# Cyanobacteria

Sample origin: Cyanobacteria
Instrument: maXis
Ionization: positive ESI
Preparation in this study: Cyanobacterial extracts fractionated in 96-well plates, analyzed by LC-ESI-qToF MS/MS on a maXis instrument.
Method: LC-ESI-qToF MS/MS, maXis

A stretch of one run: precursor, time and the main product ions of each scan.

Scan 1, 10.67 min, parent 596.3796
142.9378 0.32; 158.9646 0.33; 226.9552 0.27; 324.1973 0.29; 525.2789 0.32; 529.2885 0.29;
593.4115 1.00; 594.4140 0.35; 594.6497 0.30; 596.3812 0.57

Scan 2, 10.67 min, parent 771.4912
158.9622 0.20; 226.9523 0.63; 362.9258 0.21; 430.9145 0.52; 494.5560 0.14; 498.9020 0.21;
566.8880 0.26; 708.4514 0.16; 767.5692 0.16; 771.4867 1.00

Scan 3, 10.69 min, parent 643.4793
116.0718 0.11; 164.9184 0.14; 192.9281 0.10; 452.4228 0.10; 639.4004 0.13; 640.4146 0.49;
640.9508 0.19; 641.4603 1.00; 641.5306 0.15; 643.4705 0.76

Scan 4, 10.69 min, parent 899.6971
226.9520 0.10; 307.2029 0.09; 443.2788 0.07; 480.5458 0.44; 481.5538 0.19; 482.5359 0.10;
494.5563 0.09; 566.8893 0.10; 871.2639 0.07; 899.6875 1.00

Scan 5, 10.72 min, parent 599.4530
227.2025 0.09; 294.9388 0.08; 362.9224 0.10; 566.3683 1.00; 566.8714 0.64; 567.3695 0.16;
567.8838 0.11; 596.3853 0.10; 597.3093 0.07; 599.4470 0.32

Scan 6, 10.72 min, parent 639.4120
226.9475 0.13; 283.2682 0.13; 393.2148 0.12; 437.1644 0.09; 469.9181 0.11; 569.3096 0.16;
636.4363 0.09; 637.3591 0.11; 637.4560 0.09; 639.4086 1.00

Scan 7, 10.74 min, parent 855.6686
158.9584 0.04; 226.9546 0.06; 363.2267 0.03; 441.2950 0.42; 442.2992 0.09; 494.5649 0.04;
852.5620 0.04; 852.6860 0.04; 853.4592 0.04; 855.6623 1.00

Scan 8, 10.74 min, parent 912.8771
226.9501 0.04; 228.0307 0.07; 480.5515 0.05; 494.5639 1.00; 495.5674 0.38; 496.5687 0.05;
498.8987 0.04; 522.5908 0.07; 566.8757 0.05; 908.7307 0.04

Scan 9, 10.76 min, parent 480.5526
226.2534 0.07; 230.2828 0.06; 351.2349 0.06; 373.7061 0.06; 413.2686 0.07; 435.2150 0.06;
441.2992 0.34; 442.3055 0.17; 477.2991 0.08; 480.5476 1.00

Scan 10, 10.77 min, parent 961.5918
226.9522 0.15; 441.2987 0.11; 455.3174 0.09; 456.8354 0.10; 659.3591 0.13; 660.3680 0.11;
705.3394 0.15; 706.3369 0.09; 959.6701 0.13; 961.5839 1.00

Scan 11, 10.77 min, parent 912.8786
226.9475 0.06; 373.1843 0.04; 494.5653 1.00; 495.4019 0.04; 495.4521 0.04; 495.5679 0.36;
496.5710 0.14; 497.5756 0.07; 522.5856 0.04; 910.6816 0.07

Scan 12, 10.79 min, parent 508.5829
125.1009 0.03; 254.2822 0.04; 256.2658 0.03; 256.2972 0.02; 282.3151 0.04; 441.3007 0.05;
442.2978 0.05; 505.4318 0.03; 506.5616 0.04; 508.5781 1.00

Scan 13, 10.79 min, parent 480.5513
158.9644 0.06; 256.2552 0.06; 298.1619 0.06; 407.2222 0.06; 441.2959 0.33; 441.3697 0.08;
442.2987 0.17; 449.2277 0.06; 478.3116 0.06; 480.5490 1.00

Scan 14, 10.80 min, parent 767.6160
226.9528 0.05; 362.9250 0.03; 430.9121 0.05; 498.9009 0.07; 566.8848 0.03; 685.5750 0.04;
686.5784 0.02; 765.4669 0.02; 765.5320 0.03; 767.6110 1.00

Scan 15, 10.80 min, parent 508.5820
254.2885 0.03; 256.2651 0.04; 256.2990 0.03; 257.2658 0.04; 282.3182 0.03; 284.2981 0.03;
441.3001 0.05; 442.2971 0.03; 506.5535 0.03; 508.5783 1.00

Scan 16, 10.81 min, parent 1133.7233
129.9827 0.11; 226.9507 0.10; 427.2839 0.13; 456.8612 0.10; 1065.7250 1.00; 1066.7328 0.81;
1067.7352 0.13; 1068.7217 0.17; 1088.4067 0.12; 1133.7223 0.32

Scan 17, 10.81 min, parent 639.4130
265.9556 0.11; 283.2522 0.12; 506.3448 0.12; 569.3072 0.13; 635.5156 0.15; 636.4227 0.15;
636.4929 0.23; 637.4666 0.21; 637.5105 0.23; 639.4047 1.00

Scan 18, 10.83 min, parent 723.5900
173.0748 0.03; 226.9520 0.02; 265.9620 0.03; 398.2822 0.02; 685.4447 0.02; 707.4646 0.02;
720.4410 0.02; 721.4135 0.02; 721.4980 0.04; 723.5844 1.00

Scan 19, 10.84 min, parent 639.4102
129.9826 0.07; 226.9476 0.11; 569.3137 0.12; 570.3229 0.10; 609.5087 0.07; 624.1598 0.08;
636.3688 0.07; 637.4059 0.10; 637.4695 0.09; 639.4108 1.00

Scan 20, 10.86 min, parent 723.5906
144.0352 0.01; 163.1725 0.01; 173.0806 0.01; 288.1437 0.01; 685.4315 0.01; 686.4277 0.01;
720.5351 0.01; 721.3923 0.01; 721.4949 0.02; 723.5848 1.00

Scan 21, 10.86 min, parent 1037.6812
224.9712 0.03; 226.9512 0.11; 333.3230 0.03; 362.9215 0.06; 939.6753 0.04; 996.8002 0.03;
1022.6875 0.04; 1033.7550 0.03; 1035.6897 0.03; 1037.6715 1.00

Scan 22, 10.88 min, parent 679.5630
354.2791 0.03; 574.5047 0.03; 613.3417 0.05; 653.6846 0.03; 676.4447 0.03; 677.3411 0.03;
677.4484 0.03; 677.4898 0.07; 677.7836 0.03; 679.5586 1.00

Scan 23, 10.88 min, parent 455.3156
184.8888 0.14; 198.2276 0.06; 283.2658 0.05; 320.8583 0.05; 356.7249 0.06; 385.1782 0.05;
411.2585 0.06; 452.4820 0.08; 453.2162 0.06; 455.3145 1.00

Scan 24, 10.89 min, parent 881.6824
171.0424 0.08; 226.9483 0.11; 305.1829 0.08; 472.8932 0.09; 494.5674 0.08; 752.5533 0.10;
815.5093 0.14; 877.7321 0.08; 879.6528 0.11; 881.6786 1.00

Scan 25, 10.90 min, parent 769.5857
217.1066 0.04; 226.9519 0.08; 362.9245 0.03; 430.9122 0.04; 498.9006 0.04; 566.8873 0.02;
702.8707 0.02; 767.5339 0.04; 767.6095 0.22; 769.5773 1.00

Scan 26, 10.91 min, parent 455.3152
175.0244 0.05; 210.1110 0.05; 252.8685 0.04; 283.3162 0.04; 286.3090 0.04; 413.2614 0.05;
423.2253 0.04; 453.2152 0.06; 453.3632 0.04; 455.3120 1.00

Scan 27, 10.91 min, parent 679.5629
158.9645 0.10; 204.9957 0.08; 376.3316 0.08; 392.3518 0.09; 495.2656 0.12; 519.2397 0.08;
613.3410 0.12; 614.3484 0.13; 677.4432 0.25; 679.5569 1.00

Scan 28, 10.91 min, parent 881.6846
217.1064 0.07; 226.2139 0.08; 282.2868 0.08; 305.1517 0.07; 320.8586 0.07; 455.3075 0.07;
507.4669 0.08; 508.5065 0.09; 879.6349 0.09; 881.6747 1.00

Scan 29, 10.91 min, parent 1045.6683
226.9521 0.07; 362.9245 0.05; 495.5742 0.06; 613.3632 0.03; 931.3361 0.04; 977.6768 1.00;
978.5555 0.03; 978.6756 0.81; 979.6829 0.20; 1045.6636 0.15

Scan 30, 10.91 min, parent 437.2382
100.0684 0.05; 175.8546 0.06; 184.8889 0.09; 252.8702 0.05; 320.8657 0.12; 346.7886 0.06;
353.0470 0.06; 406.2312 0.07; 434.2144 0.05; 437.2333 1.00

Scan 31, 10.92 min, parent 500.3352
158.9607 0.08; 226.9500 0.44; 252.8784 0.06; 319.1667 0.07; 362.9286 0.12; 363.9213 0.06;
457.3235 0.07; 497.5679 0.17; 497.8265 0.06; 500.3311 1.00

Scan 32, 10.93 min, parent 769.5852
158.9639 0.03; 226.9494 0.09; 362.9220 0.03; 430.9142 0.04; 498.8996 0.06; 566.8898 0.05;
685.5718 0.02; 767.5382 0.03; 767.5974 0.05; 769.5770 1.00

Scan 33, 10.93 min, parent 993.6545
142.9384 0.04; 226.9515 0.05; 256.0173 0.04; 389.2114 0.04; 395.1788 0.04; 417.7922 0.04;
523.6152 0.04; 661.4257 0.06; 821.4319 0.04; 993.6476 1.00

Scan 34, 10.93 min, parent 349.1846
142.0807 0.04; 142.9408 0.05; 160.1331 0.05; 207.0006 0.05; 209.0329 0.05; 306.8989 0.05;
322.3355 0.04; 347.1271 0.07; 347.1620 0.08; 349.1812 1.00

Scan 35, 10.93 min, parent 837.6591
226.9509 0.19; 282.2832 0.06; 283.2821 0.07; 507.4851 0.12; 566.8906 0.06; 707.4696 0.07;
707.5153 0.13; 789.6433 0.06; 790.6564 0.09; 837.6502 1.00

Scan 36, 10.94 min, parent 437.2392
68.9993 0.07; 151.0307 0.05; 173.0758 0.07; 177.1236 0.07; 267.1447 0.06; 293.0902 0.05;
327.2171 0.07; 402.3206 0.05; 435.2187 0.07; 437.2337 1.00

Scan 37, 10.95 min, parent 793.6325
158.9665 0.75; 226.2145 0.70; 227.1964 0.74; 282.2735 0.72; 508.4929 0.62; 663.4836 0.65;
664.4892 0.67; 709.3820 0.88; 727.4980 0.70; 790.6421 1.00

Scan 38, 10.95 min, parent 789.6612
226.9525 0.54; 255.2525 0.52; 282.2802 1.00; 353.2597 0.68; 355.2771 0.49; 507.4839 0.52;
709.3771 0.56; 711.3716 0.56; 787.5428 0.63; 789.6507 0.81

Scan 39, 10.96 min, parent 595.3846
142.9402 0.13; 164.9187 0.12; 282.3203 0.08; 297.1920 0.08; 320.8601 0.10; 352.2451 0.09;
525.2892 0.24; 593.2880 0.14; 593.3676 0.15; 595.3770 1.00

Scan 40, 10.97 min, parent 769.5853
226.9500 0.04; 261.1298 0.02; 566.8837 0.02; 767.6101 1.00; 769.5776 0.75

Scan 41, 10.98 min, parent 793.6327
217.1035 0.02; 226.2172 0.02; 233.1910 0.02; 282.2816 0.02; 507.4800 0.05; 523.5964 0.02;
712.3821 0.02; 745.6415 0.02; 790.6463 0.02; 793.6234 1.00

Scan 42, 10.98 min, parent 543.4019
134.0874 0.07; 217.1175 0.07; 315.1820 0.18; 320.8574 0.07; 378.6968 0.08; 503.3966 0.09;
525.3823 0.18; 541.2913 0.10; 541.3415 0.07; 543.3956 1.00

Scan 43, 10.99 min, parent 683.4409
286.3079 0.09; 352.3179 0.08; 544.4021 0.09; 620.3980 0.10; 680.3862 0.08; 680.5113 0.11;
681.4547 0.11; 681.4742 0.12; 681.5465 0.08; 683.4323 1.00

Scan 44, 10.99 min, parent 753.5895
709.3790 0.37; 710.3828 0.24; 711.3805 0.31; 712.3799 0.15; 713.3802 0.03; 749.5998 0.21;
750.6037 0.21; 751.5055 0.03; 751.6080 0.09; 753.5831 1.00

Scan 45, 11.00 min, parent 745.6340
226.2169 0.28; 254.2456 0.27; 282.2784 0.24; 283.2626 0.10; 507.4851 0.50; 508.4894 0.19;
709.3811 1.00; 710.3846 0.15; 743.5723 0.11; 745.6307 0.55

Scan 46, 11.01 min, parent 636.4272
133.0848 0.09; 158.9634 0.14; 226.9527 0.13; 362.9228 0.22; 438.2191 0.13; 498.8981 0.10;
569.3113 0.12; 633.4130 0.15; 634.4205 0.14; 636.4214 1.00

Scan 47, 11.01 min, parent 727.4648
217.1003 0.08; 352.3187 0.14; 353.3243 0.08; 358.2978 0.09; 684.5963 0.08; 685.4365 0.10;
723.5840 1.00; 724.5867 0.88; 725.5914 0.40; 727.4583 0.93

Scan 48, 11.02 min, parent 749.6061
226.2141 0.09; 282.2760 0.14; 283.2766 0.10; 709.3782 1.00; 710.3828 0.48; 711.3766 0.52;
712.3789 0.22; 746.6296 0.09; 746.8433 0.10; 749.5985 0.91

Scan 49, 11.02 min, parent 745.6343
226.2144 0.27; 254.2462 0.22; 282.2753 0.49; 507.4823 0.33; 508.4887 0.25; 693.3458 0.10;
701.6015 0.15; 702.6258 0.09; 709.3776 1.00; 745.6263 0.42

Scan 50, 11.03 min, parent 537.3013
129.9950 0.19; 142.9374 1.00; 369.7880 0.17; 474.4301 0.21; 494.5299 0.22; 512.3274 0.19;
534.5590 0.36; 535.3406 0.58; 535.5031 0.30; 537.2995 0.24

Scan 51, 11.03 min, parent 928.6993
199.1672 0.06; 226.9499 0.06; 227.1995 0.16; 494.5630 1.00; 495.5670 0.47; 496.5720 0.09;
508.5638 0.06; 925.7047 0.15; 926.7029 0.06; 928.6856 0.11

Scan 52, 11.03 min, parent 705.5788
226.2161 0.15; 226.9507 0.13; 255.2490 0.11; 282.2808 0.12; 362.9254 0.10; 430.9112 0.11;
507.4838 0.13; 508.4872 0.12; 636.4199 0.21; 705.5723 1.00

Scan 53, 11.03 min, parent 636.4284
158.9603 0.22; 226.9504 0.25; 362.9239 0.20; 420.2086 0.12; 430.9170 0.18; 498.8928 0.13;
569.4102 0.15; 570.4138 0.11; 634.4454 0.19; 636.4229 1.00

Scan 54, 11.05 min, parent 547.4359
266.2188 0.08; 481.2583 0.13; 544.3480 0.08; 544.4501 0.09; 544.8496 0.13; 545.1841 0.07;
545.4108 0.14; 545.5554 0.10; 545.8721 0.09; 547.4312 1.00

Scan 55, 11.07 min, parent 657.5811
226.2162 0.66; 227.2173 0.12; 254.2464 0.78; 255.2514 0.20; 282.2772 0.42; 283.2842 0.18;
429.3671 0.19; 507.4886 0.80; 508.4911 0.31; 657.5771 1.00

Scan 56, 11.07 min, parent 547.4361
155.0715 0.06; 287.1481 0.07; 481.2581 0.18; 482.0741 0.06; 482.2639 0.09; 544.2972 0.07;
545.3222 0.11; 545.4150 0.17; 545.5861 0.08; 547.4307 1.00

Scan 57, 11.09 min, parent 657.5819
226.2151 0.43; 227.2179 0.08; 254.2450 0.35; 255.2505 0.07; 282.2776 0.31; 283.2805 0.12;
401.3372 0.13; 507.4866 0.35; 508.4879 0.20; 657.5750 1.00

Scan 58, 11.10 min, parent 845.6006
179.1798 0.01; 620.3171 0.01; 669.4402 0.01; 679.5581 0.02; 713.3840 0.01; 841.6301 0.04;
842.6389 0.02; 843.5117 0.01; 843.6373 0.01; 845.5948 1.00

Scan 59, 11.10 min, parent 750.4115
282.2767 0.12; 679.5571 0.40; 680.5610 0.19; 701.6025 0.14; 702.6021 0.09; 709.3798 1.00;
710.3799 0.41; 711.3765 0.60; 712.3839 0.25; 746.8535 0.09

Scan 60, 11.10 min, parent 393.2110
158.9642 0.08; 192.0911 0.05; 256.9535 0.06; 263.1521 0.05; 309.1065 0.06; 380.8852 0.05;
391.1536 0.06; 391.1877 0.11; 391.3937 0.05; 393.2076 1.00

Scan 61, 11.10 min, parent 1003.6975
226.9501 0.09; 309.2792 0.13; 365.0233 0.06; 393.2032 0.05; 487.1337 0.05; 494.5655 0.09;
679.5681 0.06; 758.9344 0.05; 1000.7383 0.06; 1003.6851 1.00

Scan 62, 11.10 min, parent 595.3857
142.9337 0.10; 164.9196 0.09; 362.9296 0.18; 525.2789 0.21; 592.3919 0.12; 592.5097 0.10;
593.3481 0.12; 593.3996 0.09; 593.4855 0.10; 595.3779 1.00

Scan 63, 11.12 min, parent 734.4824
226.9502 0.05; 227.1972 0.11; 227.2204 0.05; 455.3141 0.06; 731.4615 0.06; 731.6061 0.05;
732.0005 0.13; 732.4989 0.17; 732.8336 0.05; 734.4769 1.00

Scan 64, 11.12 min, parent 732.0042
227.1972 1.00; 255.2320 0.69; 256.2373 0.36; 430.9116 0.61; 727.5123 0.35; 728.4619 0.88;
728.5870 0.32; 729.4666 0.53; 730.4711 0.51; 732.0041 0.75

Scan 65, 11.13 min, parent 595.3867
158.9618 0.21; 165.0797 0.09; 235.0981 0.09; 523.3972 0.09; 525.2859 0.10; 592.3923 0.15;
593.3257 0.12; 593.3932 0.10; 593.4697 0.09; 595.3790 1.00

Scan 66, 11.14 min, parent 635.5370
158.9630 0.03; 226.9488 0.04; 294.9381 0.02; 362.9268 0.06; 396.2208 0.02; 430.9127 0.04;
569.3139 0.02; 569.4500 0.02; 633.4229 0.02; 635.5328 1.00

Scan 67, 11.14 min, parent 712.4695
227.2011 0.07; 228.2043 0.02; 255.2316 0.07; 256.2376 0.02; 696.7285 0.02; 708.5778 0.02;
709.4655 0.05; 709.9865 0.06; 710.4858 0.08; 712.4644 1.00

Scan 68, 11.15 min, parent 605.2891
142.9365 0.30; 164.9191 1.00; 166.9135 0.11; 210.9223 0.27; 226.9549 0.15; 472.9106 0.12;
535.3724 0.11; 572.3901 0.10; 603.4011 0.26; 605.2898 0.11

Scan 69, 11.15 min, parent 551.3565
441.2160 0.11; 475.9973 0.10; 481.2581 0.14; 492.5482 0.16; 493.5571 0.12; 497.2762 0.42;
498.2844 0.16; 548.3438 0.11; 549.3937 0.12; 551.3522 1.00

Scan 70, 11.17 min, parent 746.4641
142.9348 0.15; 200.9521 0.14; 217.1049 0.14; 709.3779 0.76; 710.3813 0.32; 712.4639 1.00;
712.9630 0.46; 713.4648 0.15; 743.4321 0.13; 744.8323 0.15

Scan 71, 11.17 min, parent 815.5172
226.2121 0.26; 522.6035 0.18; 533.5019 0.27; 747.5016 0.13; 749.5944 0.16; 771.6371 0.15;
772.6484 0.22; 812.5185 0.15; 812.5924 0.14; 815.5118 1.00

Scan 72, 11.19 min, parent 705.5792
158.9596 0.01; 173.0766 0.02; 226.9506 0.02; 264.8437 0.01; 430.9146 0.01; 635.4105 0.01;
637.4227 0.01; 702.4045 0.01; 703.3987 0.01; 705.5740 1.00

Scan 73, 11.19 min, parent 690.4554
142.9425 0.02; 227.1994 0.07; 255.2300 0.08; 620.4419 0.02; 622.3917 0.02; 632.3515 0.02;
686.9521 0.02; 687.9675 0.08; 688.4709 0.08; 690.4519 1.00

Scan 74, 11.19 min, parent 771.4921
227.2211 0.20; 308.2919 0.44; 309.2970 0.24; 498.9050 0.22; 533.4981 0.44; 534.5097 0.19;
705.5776 0.30; 706.5654 0.23; 727.6205 0.45; 771.4853 1.00

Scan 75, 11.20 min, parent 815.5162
278.2569 0.10; 405.2729 0.11; 494.5662 0.11; 522.5906 0.13; 533.4993 0.11; 749.5932 0.44;
750.6089 0.25; 772.6576 0.15; 811.9291 0.09; 815.5099 1.00

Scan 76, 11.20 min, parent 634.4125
158.9622 0.11; 226.9505 0.26; 362.9271 0.25; 430.9126 0.23; 439.2234 0.10; 441.3240 0.09;
498.8912 0.21; 570.4567 0.11; 632.4390 0.15; 634.4099 1.00

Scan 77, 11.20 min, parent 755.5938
690.4540 0.06; 690.9526 0.08; 710.3975 0.06; 711.3816 0.09; 712.3786 0.07; 750.5983 0.06;
751.6063 0.63; 752.6083 0.25; 753.5831 1.00; 755.5845 0.13

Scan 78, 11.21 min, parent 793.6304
199.1666 0.08; 226.9507 0.13; 227.1993 0.40; 228.2007 0.06; 255.2332 0.07; 261.1304 0.07;
713.4705 0.06; 727.4537 0.08; 791.6422 0.07; 793.6253 1.00

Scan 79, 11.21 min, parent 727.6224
226.2152 0.53; 308.2917 1.00; 533.5030 0.51; 534.5061 0.19; 683.5913 0.83; 684.5923 0.37;
690.4500 0.31; 690.9514 0.37; 725.5900 0.15; 727.6144 0.31

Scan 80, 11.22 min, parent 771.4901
226.2147 0.20; 226.9488 0.19; 494.5700 0.20; 533.5027 0.31; 705.5718 0.57; 706.5729 0.17;
727.6154 0.40; 728.6231 0.21; 769.4720 0.24; 771.4879 1.00

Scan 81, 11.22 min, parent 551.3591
227.2097 0.09; 284.2984 0.14; 425.4512 0.08; 481.2591 0.22; 492.5507 0.12; 497.2776 0.22;
534.5710 0.10; 549.3417 0.10; 549.3967 0.11; 551.3558 1.00

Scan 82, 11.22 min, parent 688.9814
227.1971 0.70; 255.2302 1.00; 494.5545 0.28; 622.4080 0.29; 685.4617 0.26; 685.5965 0.23;
686.6104 0.32; 687.4119 0.48; 687.4475 0.67; 688.9898 0.49

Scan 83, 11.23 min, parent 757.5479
164.9195 0.02; 315.1882 0.02; 686.4380 0.02; 693.3954 0.03; 753.4967 0.02; 753.5807 0.06;
754.5849 0.06; 755.4546 0.05; 755.5837 0.04; 757.5417 1.00

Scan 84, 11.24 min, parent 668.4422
164.9204 0.02; 226.9486 0.03; 227.1973 0.06; 255.2293 0.10; 311.2922 0.03; 665.4332 0.04;
665.9571 0.12; 666.3469 0.03; 666.4567 0.07; 668.4380 1.00

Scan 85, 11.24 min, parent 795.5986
227.1948 0.23; 545.3746 0.13; 626.8632 0.10; 727.4521 0.15; 791.5530 0.12; 792.6069 0.16;
793.5604 0.26; 793.6302 0.46; 794.0416 0.16; 795.6004 1.00

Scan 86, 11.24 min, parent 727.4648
226.2159 0.71; 308.2932 0.80; 533.5040 0.61; 534.5004 0.29; 683.5918 0.74; 684.5994 0.28;
723.5888 0.31; 724.5833 0.27; 725.5889 0.33; 727.4591 1.00

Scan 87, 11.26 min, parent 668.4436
226.9491 0.02; 227.1987 0.06; 255.2308 0.04; 256.2329 0.01; 621.3943 0.02; 665.4289 0.02;
665.9594 0.09; 666.4593 0.10; 666.7036 0.01; 668.4386 1.00

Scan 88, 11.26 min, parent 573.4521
142.9361 0.05; 349.1829 0.05; 531.3179 0.04; 555.4298 0.05; 570.3160 0.17; 570.5626 0.05;
571.3203 0.05; 571.3651 0.05; 571.4606 0.04; 573.4449 1.00

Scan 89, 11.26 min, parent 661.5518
226.9567 0.16; 227.1996 0.14; 255.2320 0.19; 330.7480 0.08; 524.8251 0.09; 595.4272 0.22;
596.4283 0.10; 658.3600 0.08; 659.3630 0.08; 661.5494 1.00

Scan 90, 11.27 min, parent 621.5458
142.9381 0.21; 173.0775 0.13; 315.2077 0.14; 538.2938 0.11; 539.3121 0.27; 557.4127 0.21;
608.4209 0.10; 619.3994 0.38; 619.4361 0.33; 621.5407 1.00

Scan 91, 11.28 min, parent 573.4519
142.9386 0.08; 227.2191 0.08; 372.2113 0.08; 570.3117 0.08; 570.3773 0.09; 570.4706 0.10;
570.7244 0.08; 571.4117 0.10; 571.4792 0.11; 573.4454 1.00

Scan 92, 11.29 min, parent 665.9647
226.9511 0.33; 227.1983 0.62; 255.2267 0.38; 430.9033 0.44; 595.4272 0.32; 662.5479 0.31;
663.4375 0.85; 663.9268 0.34; 664.4318 0.82; 665.9552 1.00

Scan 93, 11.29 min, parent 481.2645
127.1483 0.07; 155.0714 0.06; 213.0085 0.08; 217.0976 0.06; 257.0983 0.06; 297.1524 0.06;
397.1362 0.06; 433.3118 0.06; 441.2932 0.23; 481.2620 1.00

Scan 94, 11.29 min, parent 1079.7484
226.9484 0.12; 232.9060 0.14; 255.2348 0.13; 265.9590 0.13; 273.1411 0.09; 315.1879 0.09;
362.9229 0.15; 573.8525 0.11; 675.3310 0.10; 1079.7411 1.00

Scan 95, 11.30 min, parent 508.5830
88.0734 0.05; 253.0970 0.04; 258.2741 0.05; 270.3172 0.05; 282.3134 0.09; 283.3153 0.07;
327.1897 0.06; 441.2926 0.05; 469.3267 0.08; 508.5796 1.00

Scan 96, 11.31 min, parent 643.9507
227.1985 0.69; 255.2314 0.89; 256.2368 0.29; 577.3763 0.23; 640.4073 0.53; 641.3461 0.22;
641.4055 0.23; 641.4858 0.23; 642.4109 0.35; 643.9489 1.00

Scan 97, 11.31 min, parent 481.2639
126.0961 0.07; 171.0662 0.08; 182.1903 0.09; 270.3139 0.06; 308.1917 0.08; 441.2960 0.24;
464.4794 0.07; 478.7772 0.08; 479.1997 0.07; 481.2609 1.00

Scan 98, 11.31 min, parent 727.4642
142.9422 0.08; 300.8875 0.08; 522.5978 0.07; 646.4224 0.11; 657.3723 0.07; 723.5435 0.08;
724.4769 0.07; 724.5759 0.08; 725.5902 0.30; 727.4631 1.00

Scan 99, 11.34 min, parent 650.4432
164.9201 0.15; 396.2262 0.12; 438.2247 0.18; 607.2943 0.09; 646.4295 0.25; 646.9273 0.82;
647.4311 0.88; 647.9345 0.63; 648.4297 0.43; 650.4412 1.00

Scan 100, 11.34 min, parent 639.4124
158.9676 0.07; 227.2009 0.10; 255.2334 0.13; 256.9623 0.06; 334.3900 0.07; 569.3116 0.15;
636.4097 0.19; 637.4029 0.13; 637.5097 0.07; 639.4094 1.00
